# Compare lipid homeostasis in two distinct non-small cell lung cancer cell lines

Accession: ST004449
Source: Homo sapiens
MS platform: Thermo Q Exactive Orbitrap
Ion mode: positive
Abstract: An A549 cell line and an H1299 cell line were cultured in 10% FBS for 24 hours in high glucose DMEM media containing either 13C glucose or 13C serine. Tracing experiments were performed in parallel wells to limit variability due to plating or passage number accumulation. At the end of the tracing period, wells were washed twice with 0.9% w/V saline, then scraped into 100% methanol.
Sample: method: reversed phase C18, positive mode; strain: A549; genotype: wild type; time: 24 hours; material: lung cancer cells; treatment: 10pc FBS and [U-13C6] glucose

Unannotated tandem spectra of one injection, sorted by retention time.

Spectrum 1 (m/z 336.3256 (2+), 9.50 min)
55.0544 (299)
57.0700 (412)
69.0699 (781)
81.0697 (790)
83.0852 (929)
95.0854 (999)
97.0643 (330)
97.1010 (560)
109.1011 (690)
111.1168 (319)
123.1164 (428)
301.2880 (362)
319.2990 (905)
336.3254 (389)

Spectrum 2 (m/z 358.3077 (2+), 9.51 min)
77.0053 (176)
78.4911 (162)
95.0156 (696)
96.0153 (277)
97.2266 (200)
111.3091 (177)
115.9764 (165)
121.1847 (157)
174.4251 (148)
178.5421 (155)
213.2024 (189)
218.1597 (150)
338.7811 (165)
358.3071 (999)

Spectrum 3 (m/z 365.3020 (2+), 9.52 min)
185.0418 (420)
203.0522 (999)
365.3015 (31)

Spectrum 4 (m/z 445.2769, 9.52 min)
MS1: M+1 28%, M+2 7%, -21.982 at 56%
73.0470 (779)
91.9919 (999)
300.7866 (881)
325.8527 (851)
355.0638 (938)
355.6681 (885)

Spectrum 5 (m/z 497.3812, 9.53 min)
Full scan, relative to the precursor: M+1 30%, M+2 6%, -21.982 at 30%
84.8871 (310)
91.9915 (618)
102.8581 (345)
128.1509 (350)
210.1906 (483)
255.0619 (355)
267.8249 (309)
270.0035 (330)
278.2367 (319)
337.0164 (417)
356.2925 (420)
497.3814 (999)

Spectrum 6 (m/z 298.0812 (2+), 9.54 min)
267.9978 (33)
282.0504 (105)
284.0302 (194)
300.0614 (999)

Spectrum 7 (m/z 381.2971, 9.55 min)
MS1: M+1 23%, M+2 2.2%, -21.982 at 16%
94.8696 (67)
101.0595 (104)
163.8874 (85)
332.2003 (82)
381.2915 (999)

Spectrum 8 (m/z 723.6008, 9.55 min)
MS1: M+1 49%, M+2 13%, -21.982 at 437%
91.9979 (58)
167.1336 (42)
184.0728 (49)
271.7576 (43)
272.0753 (51)
354.0567 (44)
513.6605 (46)
723.5989 (999)

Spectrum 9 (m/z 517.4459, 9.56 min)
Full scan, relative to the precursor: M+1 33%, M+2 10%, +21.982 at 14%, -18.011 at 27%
53.9186 (487)
86.9983 (628)
272.0558 (654)
465.3120 (651)
474.3021 (999)

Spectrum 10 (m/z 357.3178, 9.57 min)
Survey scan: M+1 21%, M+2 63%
61.0105 (80)
77.0052 (139)
79.0208 (57)
89.0595 (40)
95.0157 (999)
105.0363 (79)
113.0258 (40)
115.0387 (39)
117.0730 (56)
123.0412 (47)
131.0878 (36)

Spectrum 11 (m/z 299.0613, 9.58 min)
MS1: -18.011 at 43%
53.0437 (37)
54.0431 (37)
64.0796 (42)
73.0468 (117)
91.0569 (82)
104.9471 (50)
104.9703 (54)
164.9202 (52)
268.9956 (161)
283.0479 (429)
285.0277 (999)
299.0627 (270)

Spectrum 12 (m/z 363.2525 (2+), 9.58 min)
57.0700 (854)
99.1168 (35)
149.0231 (999)

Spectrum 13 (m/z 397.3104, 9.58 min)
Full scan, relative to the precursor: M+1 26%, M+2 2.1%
80.9473 (195)
95.0857 (213)
209.0774 (239)
253.8440 (180)
272.0670 (199)
272.7172 (178)
290.9356 (180)
379.3128 (516)
397.3123 (999)

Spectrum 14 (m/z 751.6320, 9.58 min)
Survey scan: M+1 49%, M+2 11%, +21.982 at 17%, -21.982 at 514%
54.4271 (91)
181.1958 (118)
225.7141 (134)
751.6299 (999)

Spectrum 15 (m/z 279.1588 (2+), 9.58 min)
57.0700 (52)
71.0853 (52)
149.0230 (999)

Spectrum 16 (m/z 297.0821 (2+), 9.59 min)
91.0571 (31)
266.9984 (33)
281.0502 (100)
283.0299 (195)
299.0610 (999)

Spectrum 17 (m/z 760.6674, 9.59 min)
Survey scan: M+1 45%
59.0606 (91)
60.0557 (999)
132.9702 (94)
461.5363 (92)
576.2556 (103)
668.0836 (103)
685.5751 (128)
733.5961 (109)

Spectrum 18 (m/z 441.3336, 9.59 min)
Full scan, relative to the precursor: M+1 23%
168.0984 (55)
171.0137 (135)
218.0835 (50)
257.8106 (49)
337.6832 (48)
441.3333 (999)

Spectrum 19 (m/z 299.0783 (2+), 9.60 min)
91.0573 (30)
268.9965 (38)
283.0488 (98)
285.0280 (178)
301.0587 (999)

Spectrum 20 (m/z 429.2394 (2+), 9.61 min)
53.9364 (192)
91.9920 (200)
98.9841 (999)
103.1979 (173)
167.0558 (170)
186.2200 (157)
200.3242 (175)
208.9531 (226)
272.4953 (147)
288.2763 (151)
330.8281 (175)
358.0118 (168)
371.1631 (444)
407.7027 (183)

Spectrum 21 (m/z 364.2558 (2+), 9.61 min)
57.0700 (961)
57.8772 (44)
58.0733 (214)
59.7391 (39)
61.1420 (58)
77.6245 (47)
99.1480 (52)
149.0230 (999)
150.0264 (618)
267.7673 (57)
298.1440 (54)

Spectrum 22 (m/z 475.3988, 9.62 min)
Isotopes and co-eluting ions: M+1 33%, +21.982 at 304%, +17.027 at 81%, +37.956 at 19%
91.9981 (553)
171.0134 (999)
239.1113 (239)
254.1314 (262)

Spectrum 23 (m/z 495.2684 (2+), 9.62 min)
62.9818 (49)
84.1979 (35)
87.9669 (35)
91.7903 (33)
98.1944 (38)
104.9922 (100)
118.5314 (35)
125.4633 (36)
132.6482 (45)
189.0152 (44)
216.7613 (41)
301.1393 (199)
400.8360 (37)
413.2646 (999)

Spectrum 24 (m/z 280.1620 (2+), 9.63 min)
57.0700 (70)
71.0855 (90)
72.0888 (37)
149.0230 (999)
150.0264 (992)
167.0336 (40)
168.0369 (35)

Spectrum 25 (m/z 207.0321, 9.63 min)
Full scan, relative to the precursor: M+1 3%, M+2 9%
60.0557 (999)
66.0224 (480)
95.0853 (757)
109.1008 (726)
207.0324 (696)

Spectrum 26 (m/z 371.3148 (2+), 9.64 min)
55.0544 (69)
57.0700 (218)
71.0855 (247)
83.0488 (74)
101.0595 (526)
111.0439 (646)
129.0544 (999)
147.0649 (447)

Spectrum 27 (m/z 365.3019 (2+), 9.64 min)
185.0417 (397)
203.0521 (999)
365.3028 (33)

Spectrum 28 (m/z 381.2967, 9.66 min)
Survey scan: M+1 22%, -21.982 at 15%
91.9993 (847)
142.1163 (901)
184.0898 (839)
250.0641 (987)
290.1640 (976)
354.9182 (999)

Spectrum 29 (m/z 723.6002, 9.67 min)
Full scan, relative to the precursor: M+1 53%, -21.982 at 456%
50.9572 (35)
67.9788 (38)
91.0724 (34)
194.7781 (42)
341.2307 (41)
355.2852 (40)
423.4980 (41)
439.8463 (43)
505.2789 (59)
589.1834 (46)
609.4882 (55)
723.5978 (999)

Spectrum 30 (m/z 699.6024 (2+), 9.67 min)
105.0697 (765)
117.0696 (140)
122.0956 (154)
131.0853 (210)
272.2228 (109)
355.2941 (137)
382.3091 (290)
384.3253 (999)
399.3357 (368)
400.3196 (234)
401.3510 (395)
417.3468 (179)
663.5759 (167)
696.3898 (130)

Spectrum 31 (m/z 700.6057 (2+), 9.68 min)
105.0694 (999)
114.8482 (337)
121.6797 (300)
122.0968 (323)
153.4558 (301)
203.8065 (317)
204.3868 (330)
383.3130 (585)
384.3239 (443)
385.3282 (981)
400.3343 (469)
401.3531 (432)
539.1909 (441)
696.6852 (478)

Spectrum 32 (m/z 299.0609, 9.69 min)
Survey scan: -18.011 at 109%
73.0470 (81)
91.0573 (67)
91.9923 (61)
147.1166 (56)
164.9210 (82)
182.7773 (50)
225.0402 (56)
267.0160 (84)
268.9968 (163)
278.7435 (54)
283.0481 (566)
284.0296 (59)
285.0272 (999)
299.0618 (252)

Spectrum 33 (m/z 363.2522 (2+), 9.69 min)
57.0700 (858)
99.1166 (33)
149.0231 (999)

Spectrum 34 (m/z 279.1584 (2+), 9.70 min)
57.0700 (47)
71.0854 (44)
149.0230 (999)
167.0333 (35)

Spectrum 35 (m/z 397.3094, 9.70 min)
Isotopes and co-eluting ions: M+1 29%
57.0696 (180)
64.9449 (151)
75.9338 (158)
379.3112 (271)
397.3123 (999)

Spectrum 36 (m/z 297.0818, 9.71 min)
73.0467 (127)
91.0572 (154)
225.0424 (130)
265.0187 (100)
266.9984 (178)
281.0502 (485)
283.0298 (999)

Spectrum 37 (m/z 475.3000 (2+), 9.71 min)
62.9817 (81)
66.5977 (32)
83.2451 (40)
91.4697 (37)
104.9925 (43)
113.2046 (33)
141.8282 (36)
143.2502 (36)
171.0139 (178)
291.5160 (50)
384.6966 (46)
393.2967 (999)

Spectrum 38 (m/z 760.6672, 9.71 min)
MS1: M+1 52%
60.0557 (999)
91.9974 (177)
96.0954 (77)
121.1341 (79)
184.0731 (191)
251.7366 (86)
291.2045 (96)
338.3261 (96)
361.7399 (90)
485.6746 (128)

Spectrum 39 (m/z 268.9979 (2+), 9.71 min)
62.9817 (40)
104.9921 (999)
186.9951 (78)

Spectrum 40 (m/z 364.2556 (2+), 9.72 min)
57.0700 (999)
58.0733 (267)
58.3402 (47)
60.4780 (49)
85.8661 (62)
87.1521 (65)
88.1532 (54)
91.9968 (97)
99.1169 (74)
149.0232 (865)
150.0264 (460)
203.0518 (102)
220.9391 (65)

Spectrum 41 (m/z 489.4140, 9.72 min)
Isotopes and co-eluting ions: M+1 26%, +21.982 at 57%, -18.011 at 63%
55.0238 (796)
94.1058 (868)
108.8501 (923)
136.8195 (999)

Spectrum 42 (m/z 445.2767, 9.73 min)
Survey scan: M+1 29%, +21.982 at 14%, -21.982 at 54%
85.1224 (792)
94.9426 (722)
125.8304 (817)
215.1446 (746)
226.8030 (999)
274.9173 (799)
355.2697 (958)
359.0305 (981)
445.2778 (981)

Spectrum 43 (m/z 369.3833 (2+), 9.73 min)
95.0854 (43)
109.1012 (37)
161.1329 (31)
324.3251 (999)
369.3841 (557)

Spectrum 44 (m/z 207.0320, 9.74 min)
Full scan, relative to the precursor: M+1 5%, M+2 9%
60.0556 (649)
105.0690 (373)
111.0113 (397)
207.0320 (999)

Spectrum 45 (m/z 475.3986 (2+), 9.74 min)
61.7971 (48)
62.9816 (70)
104.9919 (77)
127.8822 (64)
152.5780 (61)
158.6761 (60)
171.0134 (298)
205.4145 (66)
211.6035 (61)
234.3721 (66)
239.4074 (63)
355.3261 (83)
393.2969 (999)
423.2313 (72)

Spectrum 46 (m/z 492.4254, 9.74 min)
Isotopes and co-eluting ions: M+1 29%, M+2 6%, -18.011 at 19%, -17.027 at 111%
62.9820 (50)
66.9782 (40)
153.0032 (142)
155.0190 (162)
171.0138 (999)
223.1175 (76)
239.1125 (202)
260.9336 (51)
323.3342 (45)
355.2854 (53)
356.2633 (47)
391.3036 (174)
475.3986 (339)

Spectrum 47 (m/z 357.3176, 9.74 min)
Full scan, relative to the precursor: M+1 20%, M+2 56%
61.0103 (65)
77.0052 (160)
79.0208 (35)
93.0363 (59)
95.0157 (999)
105.0366 (62)
117.0731 (40)
131.0888 (39)
209.0788 (62)

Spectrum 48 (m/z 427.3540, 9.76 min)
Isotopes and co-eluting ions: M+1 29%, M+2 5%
66.0829 (64)
104.9919 (89)
262.9807 (132)
281.2398 (74)
312.7546 (72)
315.2250 (89)
427.3545 (999)

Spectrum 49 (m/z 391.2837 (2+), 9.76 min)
57.0700 (86)
71.0855 (129)
149.0230 (999)
167.0337 (72)

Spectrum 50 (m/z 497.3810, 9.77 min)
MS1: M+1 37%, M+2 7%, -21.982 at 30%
56.9583 (173)
60.9826 (238)
68.8896 (205)
86.9843 (221)
91.9913 (248)
129.1485 (226)
297.3147 (245)
483.7479 (293)
497.3781 (999)

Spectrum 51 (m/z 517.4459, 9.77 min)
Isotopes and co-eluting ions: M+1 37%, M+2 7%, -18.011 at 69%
63.9417 (577)
172.2052 (706)
181.8738 (684)
195.1007 (816)
259.7127 (745)
309.2373 (838)
456.8856 (999)
505.7719 (982)
510.7824 (844)

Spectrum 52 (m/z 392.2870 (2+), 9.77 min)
57.0699 (114)
58.0733 (45)
58.3339 (32)
71.0854 (160)
95.0154 (79)
102.2486 (30)
103.3297 (37)
104.7968 (32)
149.0229 (999)
150.0264 (515)
167.0343 (70)
226.7193 (36)
265.1249 (36)
328.3290 (38)

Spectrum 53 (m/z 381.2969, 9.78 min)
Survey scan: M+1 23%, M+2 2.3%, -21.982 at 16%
91.9978 (130)
103.0919 (69)
109.1009 (96)
272.8669 (75)
282.1003 (67)
320.2826 (69)
363.0283 (77)
381.2918 (999)

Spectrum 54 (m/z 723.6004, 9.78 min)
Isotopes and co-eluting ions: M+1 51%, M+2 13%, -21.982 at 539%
129.1562 (40)
312.0691 (40)
436.1962 (47)
453.1150 (43)
483.2194 (51)
650.7634 (54)
723.5977 (999)

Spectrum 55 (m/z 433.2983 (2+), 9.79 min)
98.9840 (999)
104.9920 (256)
186.9956 (189)
187.0825 (119)
197.0110 (263)
213.0065 (347)
214.9853 (344)
229.0011 (966)
230.9810 (125)
247.0110 (150)
267.0893 (213)
281.1055 (232)
283.0832 (210)
433.2947 (249)

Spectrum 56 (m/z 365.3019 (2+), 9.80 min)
185.0417 (390)
203.0521 (999)

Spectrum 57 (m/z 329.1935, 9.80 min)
65.0195 (45)
94.9065 (49)
98.9841 (999)
108.1184 (55)
114.0030 (56)
123.0411 (76)
137.0572 (107)
174.9912 (102)
176.9890 (62)
181.0849 (87)
183.0632 (83)
255.1182 (73)
278.9679 (55)
316.7995 (62)

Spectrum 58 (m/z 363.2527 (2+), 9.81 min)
57.0700 (928)
99.1167 (33)
149.0230 (999)

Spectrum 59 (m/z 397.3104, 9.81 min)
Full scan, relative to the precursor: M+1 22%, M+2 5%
95.0851 (188)
154.8521 (188)
155.8944 (165)
292.0191 (197)
397.3108 (999)

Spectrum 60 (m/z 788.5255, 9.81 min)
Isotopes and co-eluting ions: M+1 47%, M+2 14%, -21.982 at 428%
60.9351 (149)
62.9817 (165)
80.9187 (192)
124.8802 (170)
134.8235 (183)
150.9586 (193)
159.0028 (182)
160.9821 (349)
227.9568 (203)
354.8906 (205)
355.2979 (304)
472.7538 (222)
788.5196 (999)

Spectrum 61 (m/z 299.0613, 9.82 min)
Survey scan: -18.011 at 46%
73.0466 (86)
91.0572 (77)
91.9977 (53)
111.1162 (45)
227.0394 (66)
236.9383 (50)
268.9973 (161)
283.0484 (479)
285.0277 (999)
299.0603 (270)

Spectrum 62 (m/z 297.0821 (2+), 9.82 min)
91.0571 (32)
266.9982 (40)
281.0500 (108)
283.0296 (195)
299.0608 (999)

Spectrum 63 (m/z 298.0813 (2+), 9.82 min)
282.0507 (109)
284.0300 (185)
300.0615 (999)

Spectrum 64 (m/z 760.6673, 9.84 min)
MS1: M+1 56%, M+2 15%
59.0605 (80)
60.0557 (999)
184.0734 (168)
550.4922 (104)

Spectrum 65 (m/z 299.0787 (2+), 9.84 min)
268.9957 (35)
283.0488 (86)
285.0274 (207)
301.0586 (999)

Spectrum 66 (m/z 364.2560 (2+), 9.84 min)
53.8079 (52)
57.0700 (999)
58.0733 (161)
71.2169 (48)
89.8129 (46)
132.1755 (51)
144.4497 (54)
146.6856 (51)
149.0229 (887)
150.0263 (392)
150.0371 (68)
151.3481 (51)
195.3725 (46)
203.0527 (74)

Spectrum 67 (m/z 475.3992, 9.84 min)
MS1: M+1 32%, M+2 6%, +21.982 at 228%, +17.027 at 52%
120.0343 (168)
137.0569 (196)
153.0028 (218)
155.0174 (211)
171.0133 (999)
253.9479 (191)
428.7681 (206)

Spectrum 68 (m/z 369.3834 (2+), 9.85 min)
91.9913 (30)
230.3620 (31)
324.3250 (999)
369.3831 (575)

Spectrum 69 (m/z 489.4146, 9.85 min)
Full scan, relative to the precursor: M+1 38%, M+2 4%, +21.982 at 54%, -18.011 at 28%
51.0369 (732)
128.1296 (914)
137.8929 (847)
271.7888 (943)
312.7224 (999)

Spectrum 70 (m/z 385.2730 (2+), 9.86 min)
67.0543 (972)
69.0698 (293)
79.0541 (750)
81.0697 (730)
91.0541 (930)
93.0697 (999)
95.0855 (554)
105.0696 (515)
107.0854 (430)
117.0696 (291)
119.0853 (558)
131.0851 (454)
287.1252 (299)
324.3237 (795)

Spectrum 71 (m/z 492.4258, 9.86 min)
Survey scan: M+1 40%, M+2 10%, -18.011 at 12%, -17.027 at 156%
91.9984 (43)
148.9801 (47)
153.0027 (179)
155.0188 (248)
171.0137 (999)
178.9663 (46)
223.1176 (133)
239.1125 (287)
272.2042 (46)
379.4691 (50)
391.3061 (245)
475.3967 (428)

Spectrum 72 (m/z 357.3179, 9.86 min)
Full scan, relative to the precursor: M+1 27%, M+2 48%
61.0106 (85)
77.0052 (191)
79.0209 (63)
93.0365 (49)
95.0157 (999)
105.0366 (86)
107.0519 (32)
117.0731 (55)
123.0416 (31)
144.1578 (30)
209.0784 (55)

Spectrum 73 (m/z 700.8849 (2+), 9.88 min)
89.7945 (114)
105.0700 (252)
116.5293 (114)
160.8977 (114)
165.3840 (125)
173.9826 (119)
174.5432 (114)
264.2679 (999)
265.2097 (117)
314.0847 (676)
350.3004 (123)
355.4485 (119)
384.3260 (244)
421.5124 (121)

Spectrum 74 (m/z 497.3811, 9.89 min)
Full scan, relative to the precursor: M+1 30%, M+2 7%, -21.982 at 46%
89.0744 (300)
221.8402 (334)
271.8524 (323)
497.3767 (999)

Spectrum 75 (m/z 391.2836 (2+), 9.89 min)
57.0700 (92)
71.0855 (126)
149.0231 (999)
167.0335 (77)

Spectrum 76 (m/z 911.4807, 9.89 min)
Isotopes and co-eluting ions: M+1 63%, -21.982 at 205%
69.0336 (115)
73.0107 (108)
82.8760 (113)
124.9371 (749)
136.8572 (130)
161.9151 (124)
176.9922 (175)
212.8726 (143)
227.1171 (140)
464.2931 (175)
509.2028 (999)
527.2127 (557)
651.1083 (185)
911.4792 (606)

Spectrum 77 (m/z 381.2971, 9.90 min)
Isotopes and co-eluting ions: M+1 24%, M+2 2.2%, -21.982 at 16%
215.2383 (810)
215.8247 (999)

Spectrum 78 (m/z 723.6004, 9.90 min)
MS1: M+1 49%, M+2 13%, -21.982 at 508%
88.9452 (59)
174.0265 (53)
174.0975 (56)
244.2267 (63)
356.3596 (61)
356.7312 (76)
431.7721 (61)
483.6768 (71)
697.8248 (75)
723.5984 (999)

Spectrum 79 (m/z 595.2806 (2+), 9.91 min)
57.0697 (867)
61.8213 (819)
76.2010 (805)
96.4861 (869)
120.6783 (942)
174.4697 (848)
184.9477 (860)
246.6442 (999)
278.4695 (888)
327.5854 (863)
354.8420 (880)
399.1899 (906)
446.2776 (990)
485.3863 (885)

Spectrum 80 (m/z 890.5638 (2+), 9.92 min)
67.0541 (313)
79.0541 (297)
81.0697 (334)
91.0541 (532)
93.0695 (345)
95.0852 (294)
120.9660 (791)
385.2713 (349)
386.2761 (553)
388.2827 (999)
407.2558 (541)
408.2567 (630)
505.2304 (665)
506.2339 (636)

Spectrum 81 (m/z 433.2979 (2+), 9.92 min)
98.9839 (656)
104.9919 (180)
186.9947 (103)
197.0112 (277)
198.9899 (87)
213.0061 (268)
214.9853 (550)
229.0010 (999)
247.0125 (150)
267.0891 (182)
281.1046 (169)
283.0847 (165)
299.0798 (89)
433.2966 (189)

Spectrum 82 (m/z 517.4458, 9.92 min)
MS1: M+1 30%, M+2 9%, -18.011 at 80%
54.0233 (678)
183.1882 (749)
206.2441 (840)
293.1746 (881)
298.7489 (999)
354.8551 (885)
387.2636 (848)
391.3065 (966)
467.2591 (967)

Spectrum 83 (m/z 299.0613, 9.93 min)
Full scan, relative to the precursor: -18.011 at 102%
58.0108 (52)
73.0467 (114)
81.0698 (85)
91.0573 (86)
215.7952 (55)
217.0209 (52)
222.9797 (57)
227.0395 (121)
267.0152 (84)
268.9967 (226)
283.0483 (501)
285.0276 (999)
299.0612 (361)

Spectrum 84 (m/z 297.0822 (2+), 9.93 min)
266.9984 (33)
281.0502 (103)
283.0299 (189)
299.0610 (999)

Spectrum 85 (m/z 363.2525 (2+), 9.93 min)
57.0700 (879)
99.1166 (35)
149.0231 (999)

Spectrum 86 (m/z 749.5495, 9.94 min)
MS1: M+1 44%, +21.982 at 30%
86.0962 (78)
184.0731 (999)
185.0762 (35)

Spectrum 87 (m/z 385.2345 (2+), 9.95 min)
67.0542 (872)
79.0541 (683)
81.0697 (528)
91.0541 (750)
93.0696 (693)
95.0854 (421)
105.0697 (436)
107.0855 (293)
117.0696 (232)
119.0854 (414)
131.0852 (360)
133.1012 (252)
324.3248 (274)
385.2332 (999)

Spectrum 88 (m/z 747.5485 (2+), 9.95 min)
77.5876 (36)
86.0960 (60)
174.6446 (35)
184.0731 (999)
185.0760 (66)
237.5577 (31)
463.4704 (42)
532.0646 (40)
626.0168 (32)
654.3644 (33)
716.5247 (33)
777.2457 (39)

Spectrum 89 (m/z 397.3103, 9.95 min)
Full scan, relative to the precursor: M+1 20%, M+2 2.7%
80.0394 (166)
103.9244 (160)
209.0805 (191)
327.7964 (184)
379.3132 (300)
397.3091 (999)

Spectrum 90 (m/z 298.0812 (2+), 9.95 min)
267.9991 (33)
282.0502 (98)
284.0302 (181)
300.0615 (999)

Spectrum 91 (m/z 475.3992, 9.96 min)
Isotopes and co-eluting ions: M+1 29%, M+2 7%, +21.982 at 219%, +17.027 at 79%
60.9531 (156)
82.8831 (150)
171.0139 (999)
220.8420 (172)
288.2521 (161)
393.6871 (185)
419.9481 (197)
